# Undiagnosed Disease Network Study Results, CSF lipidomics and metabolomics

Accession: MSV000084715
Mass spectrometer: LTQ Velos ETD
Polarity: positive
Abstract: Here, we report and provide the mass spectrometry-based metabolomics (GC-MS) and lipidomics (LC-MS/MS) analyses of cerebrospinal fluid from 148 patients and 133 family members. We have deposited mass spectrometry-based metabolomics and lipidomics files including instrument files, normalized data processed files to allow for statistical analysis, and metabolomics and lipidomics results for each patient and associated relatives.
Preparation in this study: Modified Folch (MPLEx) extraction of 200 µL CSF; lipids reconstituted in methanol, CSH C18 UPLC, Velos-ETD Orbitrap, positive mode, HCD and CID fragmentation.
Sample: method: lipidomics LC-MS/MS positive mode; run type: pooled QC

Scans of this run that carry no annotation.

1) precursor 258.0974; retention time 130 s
109.008 | 7; 122.128 | 8; 126.087 | 10; 134.119 | 8; 142.184 | 6; 157.997 | 5;
184.192 | 14; 185.958 | 12; 189.922 | 8; 197.102 | 22; 198.148 | 32; 199.193 | 8;
201.090 | 8; 212.090 | 6; 213.988 | 18; 215.124 | 12; 215.756 | 8; 216.821 | 12;
221.908 | 27; 239.217 | 15; 240.200 | 67; 241.189 | 100

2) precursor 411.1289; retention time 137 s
127.015 | 25; 197.057 | 15; 227.068 | 100; 353.076 | 13; 368.227 | 8

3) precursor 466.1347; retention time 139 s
114.066 | 100; 127.015 | 18; 197.057 | 10; 227.068 | 56; 353.076 | 7

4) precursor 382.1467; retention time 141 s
114.030 | 56; 136.996 | 22; 269.046 | 100

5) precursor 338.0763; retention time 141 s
153.044 | 3; 194.921 | 4; 211.883 | 7; 212.949 | 4; 225.158 | 3; 227.209 | 6;
234.133 | 12; 277.213 | 13; 278.180 | 18; 279.332 | 4; 292.094 | 13; 295.238 | 6;
302.193 | 3; 303.340 | 8; 306.187 | 16; 307.016 | 4; 309.230 | 11; 319.347 | 10;
320.147 | 32; 321.187 | 100

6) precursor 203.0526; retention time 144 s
99.055 | 2; 100.076 | 1; 102.091 | 3; 111.044 | 1; 114.091 | 1; 143.082 | 2;
143.118 | 1; 203.053 | 100

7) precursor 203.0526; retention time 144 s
62.001 | 12; 84.998 | 7; 99.045 | 6; 102.114 | 74; 131.133 | 8; 143.016 | 100;
146.159 | 23; 147.089 | 3; 167.186 | 4; 175.141 | 3; 185.234 | 9; 186.144 | 8

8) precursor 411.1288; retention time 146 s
247.005 | 60; 268.992 | 45; 285.056 | 6; 329.159 | 15; 343.073 | 21; 351.018 | 4;
353.032 | 100; 353.660 | 3; 365.011 | 31; 365.905 | 4; 368.212 | 3; 379.270 | 4;
402.322 | 4; 411.124 | 4

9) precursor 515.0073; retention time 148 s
104.992 | 34; 186.996 | 100; 268.999 | 54

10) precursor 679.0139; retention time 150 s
104.992 | 11; 186.996 | 49; 268.999 | 100

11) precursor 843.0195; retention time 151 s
514.925 | 27; 596.889 | 8; 678.350 | 13; 678.979 | 100; 760.931 | 42

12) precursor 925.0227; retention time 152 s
514.975 | 5; 596.964 | 14; 678.980 | 10; 759.473 | 4; 760.986 | 100; 842.110 | 7;
842.993 | 76

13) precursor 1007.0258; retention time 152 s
678.966 | 11; 760.972 | 8; 842.157 | 13; 843.007 | 100; 924.957 | 25

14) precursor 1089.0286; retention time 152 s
760.967 | 11; 843.100 | 25; 924.912 | 100; 925.701 | 4; 1006.355 | 7; 1006.982 | 52

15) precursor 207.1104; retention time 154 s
69.065 | 14; 77.050 | 14; 121.028 | 33; 131.091 | 22; 133.135 | 66; 135.146 | 22;
137.096 | 13; 149.196 | 17; 151.159 | 6; 163.152 | 66; 164.091 | 59; 165.130 | 11;
170.110 | 8; 175.020 | 11; 189.143 | 100; 190.132 | 32

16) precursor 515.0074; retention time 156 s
104.992 | 34; 186.995 | 100; 268.998 | 47

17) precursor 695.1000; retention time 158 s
104.992 | 3; 128.953 | 4; 180.790 | 3; 186.995 | 19; 202.970 | 15; 202.993 | 5;
220.918 | 3; 226.988 | 88; 241.004 | 36; 268.998 | 90; 284.104 | 5; 284.973 | 49;
285.106 | 5; 308.990 | 7; 323.005 | 4; 343.032 | 100; 375.058 | 77; 390.995 | 21;
405.013 | 5; 408.997 | 3; 548.169 | 3; 607.680 | 3

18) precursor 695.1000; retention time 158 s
342.943 | 100; 374.978 | 87; 472.985 | 4; 515.039 | 3; 530.890 | 50; 612.945 | 18;
635.153 | 4; 636.859 | 75; 650.901 | 80

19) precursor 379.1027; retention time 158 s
119.125 | 13; 127.016 | 23; 128.953 | 22; 195.042 | 26; 215.077 | 34; 231.288 | 15;
253.047 | 100; 254.000 | 14; 265.951 | 12; 302.198 | 16; 313.079 | 13; 318.215 | 26;
319.199 | 32; 321.051 | 55; 342.762 | 16; 344.056 | 18; 347.169 | 37

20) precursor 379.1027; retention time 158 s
215.061 | 11; 228.948 | 5; 253.128 | 14; 276.114 | 5; 291.139 | 3; 296.993 | 21;
311.064 | 3; 319.270 | 11; 321.011 | 100; 335.030 | 10; 343.161 | 5; 346.134 | 5;
347.105 | 10; 361.224 | 14; 369.996 | 3; 370.756 | 10

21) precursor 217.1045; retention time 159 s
62.934 | 7; 104.938 | 12; 113.054 | 4; 121.115 | 8; 123.157 | 5; 135.069 | 54;
143.106 | 7; 145.073 | 12; 150.121 | 4; 151.182 | 38; 153.048 | 22; 156.125 | 4;
157.116 | 4; 160.132 | 8; 161.149 | 5; 171.150 | 22; 175.126 | 49; 183.218 | 7;
184.133 | 12; 185.119 | 12; 189.115 | 15; 199.164 | 100

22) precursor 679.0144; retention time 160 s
104.992 | 11; 186.995 | 49; 268.998 | 100

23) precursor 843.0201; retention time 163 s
514.887 | 22; 596.980 | 7; 678.945 | 100; 760.930 | 41

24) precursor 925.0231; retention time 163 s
514.930 | 4; 597.025 | 13; 678.973 | 14; 759.829 | 5; 760.985 | 100; 842.960 | 94

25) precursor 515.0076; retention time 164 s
104.992 | 34; 186.995 | 100; 268.998 | 46

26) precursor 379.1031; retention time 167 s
101.112 | 10; 121.026 | 13; 128.953 | 47; 195.043 | 19; 253.011 | 15; 253.048 | 46;
275.207 | 22; 276.195 | 17; 291.157 | 17; 297.073 | 17; 317.910 | 10; 318.215 | 100;
319.141 | 15; 319.197 | 38; 321.049 | 43; 333.167 | 13

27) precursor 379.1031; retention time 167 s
215.206 | 11; 228.988 | 8; 233.161 | 7; 253.107 | 21; 265.187 | 6; 277.145 | 8;
291.266 | 14; 294.096 | 4; 297.119 | 21; 305.250 | 11; 317.255 | 8; 318.260 | 7;
319.171 | 22; 321.063 | 100; 333.251 | 7; 335.128 | 8; 343.351 | 8; 346.177 | 6;
347.208 | 19; 352.193 | 4; 360.148 | 6; 361.295 | 34

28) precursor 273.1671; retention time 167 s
58.023 | 76; 123.118 | 37; 133.081 | 28; 140.157 | 100; 141.157 | 23; 143.014 | 12;
147.083 | 11; 183.215 | 11; 186.159 | 10; 189.229 | 14; 191.067 | 33; 198.225 | 10;
201.098 | 11; 209.040 | 10; 213.249 | 48; 215.035 | 31; 226.163 | 12; 227.198 | 40;
241.179 | 43; 245.169 | 37; 255.187 | 92; 256.323 | 30

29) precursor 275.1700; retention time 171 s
87.056 | 19; 136.117 | 9; 138.085 | 6; 161.134 | 13; 173.025 | 15; 175.143 | 10;
177.090 | 8; 187.151 | 14; 193.097 | 13; 203.065 | 8; 205.215 | 9; 215.172 | 20;
217.088 | 18; 229.217 | 27; 231.108 | 7; 233.098 | 7; 239.175 | 35; 243.109 | 30;
245.142 | 12; 247.152 | 20; 257.144 | 100; 258.130 | 63

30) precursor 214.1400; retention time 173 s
81.053 | 5; 96.028 | 6; 143.107 | 7; 143.927 | 5; 150.192 | 4; 158.102 | 78;
169.200 | 10; 171.195 | 21; 173.040 | 4; 179.194 | 18; 182.158 | 14; 186.136 | 11;
193.064 | 7; 195.108 | 6; 196.133 | 100; 197.162 | 70

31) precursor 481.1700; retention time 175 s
181.026 | 18; 189.031 | 8; 195.042 | 5; 245.094 | 31; 369.051 | 8; 425.113 | 100;
481.176 | 39

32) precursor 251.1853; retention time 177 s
59.017 | 35; 115.120 | 4; 117.049 | 100; 135.010 | 11; 175.141 | 69; 181.100 | 29;
191.080 | 6; 193.122 | 25; 195.169 | 6; 205.125 | 6; 209.232 | 10; 215.172 | 8;
219.164 | 12; 223.098 | 8; 233.136 | 61

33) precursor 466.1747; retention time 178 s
337.023 | 22; 393.086 | 100; 449.147 | 7; 466.180 | 5

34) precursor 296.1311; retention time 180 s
181.082 | 9; 209.171 | 5; 236.124 | 6; 238.221 | 5; 251.259 | 5; 252.280 | 4;
260.209 | 6; 264.184 | 12; 277.161 | 12; 278.190 | 35; 279.156 | 25; 281.095 | 100

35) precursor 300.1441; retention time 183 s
99.059 | 15; 100.113 | 5; 139.115 | 6; 145.143 | 6; 159.089 | 10; 160.057 | 6;
168.082 | 61; 210.202 | 14; 225.104 | 11; 228.745 | 7; 234.187 | 5; 240.179 | 20;
241.137 | 36; 242.098 | 6; 254.280 | 12; 255.308 | 13; 257.149 | 8; 265.242 | 6;
268.143 | 20; 272.223 | 33; 282.259 | 100; 283.127 | 100

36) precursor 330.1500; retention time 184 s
145.061 | 19; 186.062 | 74; 195.157 | 11; 207.076 | 16; 213.131 | 9; 228.085 | 8;
242.150 | 9; 244.961 | 9; 248.090 | 10; 254.234 | 8; 255.278 | 14; 256.228 | 19;
271.146 | 12; 272.265 | 10; 285.301 | 8; 286.250 | 12; 287.147 | 20; 295.175 | 28;
298.241 | 20; 311.235 | 25; 312.212 | 100; 313.186 | 62

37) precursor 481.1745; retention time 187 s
151.016 | 4; 181.026 | 35; 189.031 | 22; 245.094 | 55; 369.050 | 12; 425.112 | 100;
481.175 | 21

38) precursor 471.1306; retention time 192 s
227.128 | 9; 297.184 | 3; 321.688 | 4; 345.182 | 13; 367.318 | 4; 381.269 | 3;
385.469 | 3; 386.110 | 4; 395.394 | 3; 410.945 | 19; 412.085 | 3; 413.153 | 12;
427.062 | 5; 435.070 | 8; 436.146 | 3; 439.214 | 17; 452.461 | 11; 453.315 | 50;
454.220 | 24; 462.120 | 5; 462.867 | 6; 471.128 | 100

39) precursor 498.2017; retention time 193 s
293.188 | 5; 347.330 | 4; 413.010 | 7; 416.133 | 4; 416.998 | 4; 434.982 | 3;
438.215 | 10; 440.191 | 12; 441.076 | 6; 442.404 | 6; 443.197 | 12; 461.329 | 4;
462.124 | 6; 463.367 | 4; 466.080 | 10; 468.180 | 3; 480.286 | 18; 481.192 | 100

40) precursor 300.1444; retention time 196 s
95.072 | 6; 156.945 | 5; 168.103 | 10; 183.095 | 8; 188.129 | 8; 199.135 | 12;
200.025 | 6; 225.152 | 8; 240.230 | 23; 242.125 | 14; 243.044 | 10; 254.048 | 6;
256.870 | 14; 257.853 | 14; 258.964 | 5; 264.195 | 26; 265.125 | 7; 268.284 | 32;
272.174 | 18; 281.194 | 17; 282.262 | 94; 283.153 | 100

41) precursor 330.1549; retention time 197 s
100.116 | 2; 133.132 | 2; 145.140 | 3; 186.050 | 20; 211.081 | 2; 230.191 | 3;
245.056 | 2; 255.257 | 6; 256.158 | 4; 268.318 | 3; 269.228 | 6; 270.190 | 13;
271.072 | 2; 272.167 | 7; 283.296 | 2; 284.235 | 3; 295.104 | 4; 297.266 | 3;
311.214 | 16; 312.212 | 31; 313.151 | 16; 330.159 | 100

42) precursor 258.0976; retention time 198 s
113.143 | 7; 168.021 | 5; 183.078 | 7; 184.098 | 13; 186.204 | 16; 186.906 | 6;
197.125 | 5; 198.069 | 8; 199.070 | 7; 200.150 | 7; 201.252 | 10; 204.008 | 5;
215.184 | 5; 216.190 | 5; 217.122 | 6; 222.194 | 7; 226.270 | 73; 229.206 | 9;
230.281 | 26; 239.200 | 23; 240.066 | 100; 241.112 | 43

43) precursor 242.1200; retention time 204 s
71.023 | 6; 81.072 | 12; 95.111 | 4; 156.152 | 4; 168.123 | 11; 169.113 | 4;
174.077 | 3; 181.191 | 6; 182.176 | 16; 183.155 | 6; 186.040 | 68; 196.226 | 5;
198.007 | 5; 200.102 | 14; 201.034 | 5; 206.111 | 11; 207.145 | 24; 209.075 | 6;
210.121 | 11; 214.212 | 6; 224.263 | 100; 225.208 | 28

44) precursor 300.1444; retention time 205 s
85.108 | 4; 184.196 | 4; 186.145 | 3; 225.172 | 15; 237.237 | 8; 240.304 | 13;
241.090 | 17; 242.104 | 6; 244.151 | 5; 254.284 | 9; 255.124 | 9; 256.191 | 4;
257.211 | 3; 264.049 | 9; 265.216 | 11; 268.147 | 10; 272.099 | 11; 282.257 | 100;
283.212 | 62

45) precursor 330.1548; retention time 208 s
145.133 | 15; 183.013 | 15; 186.113 | 98; 187.188 | 10; 207.142 | 10; 244.922 | 9;
246.959 | 8; 253.987 | 11; 258.237 | 24; 269.073 | 14; 270.170 | 70; 271.321 | 11;
272.163 | 16; 284.228 | 18; 286.333 | 16; 287.087 | 9; 288.756 | 9; 292.087 | 8;
293.881 | 12; 311.226 | 47; 312.213 | 100; 313.137 | 60

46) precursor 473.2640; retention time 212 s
235.222 | 6; 245.068 | 6; 267.189 | 7; 309.228 | 7; 357.262 | 17; 358.213 | 7;
410.032 | 8; 412.360 | 6; 413.084 | 31; 414.930 | 73; 416.064 | 10; 417.284 | 7;
428.847 | 13; 430.162 | 13; 437.187 | 22; 438.092 | 11; 441.252 | 20; 455.101 | 100;
456.310 | 33; 464.295 | 13; 465.105 | 9; 473.259 | 32

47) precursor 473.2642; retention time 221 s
242.257 | 11; 331.023 | 15; 355.071 | 13; 357.087 | 43; 361.362 | 12; 369.095 | 11;
383.036 | 17; 388.101 | 25; 399.109 | 12; 412.474 | 17; 413.107 | 71; 414.062 | 38;
415.146 | 59; 416.258 | 17; 417.277 | 34; 429.013 | 21; 430.129 | 12; 437.124 | 36;
441.247 | 24; 454.219 | 26; 455.265 | 100; 456.223 | 47

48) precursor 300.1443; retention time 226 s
106.101 | 5; 132.078 | 5; 141.036 | 7; 161.086 | 6; 199.126 | 6; 217.239 | 6;
226.184 | 18; 227.198 | 7; 237.207 | 6; 239.799 | 16; 241.126 | 34; 242.022 | 7;
242.991 | 10; 244.202 | 13; 256.250 | 9; 258.996 | 8; 264.148 | 11; 265.054 | 10;
268.213 | 6; 272.301 | 5; 282.269 | 100; 283.144 | 61

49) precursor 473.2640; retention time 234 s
191.164 | 15; 295.209 | 15; 369.118 | 16; 385.173 | 10; 387.860 | 30; 391.261 | 13;
396.416 | 10; 398.830 | 12; 409.451 | 33; 413.048 | 100; 414.033 | 12; 415.207 | 71;
416.056 | 11; 417.161 | 12; 427.190 | 19; 429.041 | 28; 437.177 | 36; 438.212 | 13;
441.258 | 32; 455.152 | 75; 456.144 | 30; 462.145 | 10

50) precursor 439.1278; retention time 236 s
165.059 | 3; 194.948 | 92; 283.096 | 7; 313.058 | 100; 382.986 | 43

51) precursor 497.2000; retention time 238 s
127.015 | 8; 165.031 | 6; 179.047 | 7; 181.026 | 20; 182.029 | 8; 183.030 | 6;
195.042 | 63; 196.045 | 30; 197.046 | 24; 283.109 | 6; 284.113 | 6; 285.114 | 7;
313.120 | 15; 314.123 | 22; 315.126 | 19; 369.182 | 17; 370.186 | 41; 371.188 | 50;
439.127 | 12; 440.132 | 67; 441.134 | 100; 497.196 | 76

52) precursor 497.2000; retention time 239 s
195.051 | 4; 370.235 | 10; 371.242 | 6; 439.274 | 23; 440.218 | 100; 441.119 | 93

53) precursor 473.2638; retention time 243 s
235.116 | 13; 303.162 | 13; 313.364 | 13; 324.981 | 9; 328.972 | 15; 339.020 | 12;
357.211 | 25; 375.130 | 10; 388.386 | 21; 396.710 | 10; 399.384 | 10; 401.156 | 12;
409.347 | 11; 410.065 | 10; 412.303 | 15; 413.230 | 61; 415.080 | 100; 417.167 | 18;
428.922 | 16; 437.129 | 38; 441.395 | 15; 455.332 | 100

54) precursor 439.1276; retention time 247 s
165.011 | 3; 195.023 | 87; 283.117 | 8; 313.095 | 100; 383.035 | 41

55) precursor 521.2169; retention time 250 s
135.160 | 9; 211.248 | 9; 233.045 | 7; 237.260 | 22; 298.328 | 9; 303.143 | 8;
395.124 | 7; 421.035 | 12; 436.293 | 17; 439.057 | 8; 461.037 | 33; 463.154 | 33;
475.467 | 7; 477.005 | 15; 484.979 | 18; 487.287 | 8; 489.360 | 9; 494.842 | 13;
502.387 | 42; 503.310 | 100; 504.189 | 75; 512.116 | 26

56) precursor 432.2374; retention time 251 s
320.767 | 4; 322.991 | 4; 378.331 | 6; 387.294 | 23; 396.308 | 39; 414.283 | 35;
415.236 | 100

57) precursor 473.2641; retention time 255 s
143.106 | 19; 229.112 | 18; 313.158 | 11; 321.261 | 11; 328.995 | 18; 330.105 | 27;
357.168 | 13; 360.319 | 11; 361.002 | 11; 387.323 | 13; 394.272 | 12; 413.047 | 100;
415.150 | 23; 425.484 | 50; 429.018 | 19; 432.403 | 34; 441.460 | 24; 454.371 | 30;
455.301 | 62; 456.290 | 90; 464.904 | 56; 468.132 | 13

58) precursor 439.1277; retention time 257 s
165.023 | 4; 195.014 | 100; 283.114 | 8; 313.135 | 97; 383.043 | 44

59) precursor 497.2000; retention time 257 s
127.015 | 10; 165.031 | 8; 179.047 | 8; 181.026 | 23; 182.029 | 9; 183.030 | 6;
195.042 | 74; 196.045 | 34; 197.046 | 25; 283.109 | 7; 284.113 | 10; 285.114 | 5;
313.120 | 18; 314.124 | 31; 315.126 | 19; 369.182 | 18; 370.186 | 54; 371.188 | 50;
439.129 | 17; 440.132 | 88; 441.134 | 100; 497.197 | 78

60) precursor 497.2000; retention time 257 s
195.021 | 4; 370.184 | 10; 371.166 | 5; 439.320 | 27; 440.180 | 100; 441.053 | 70
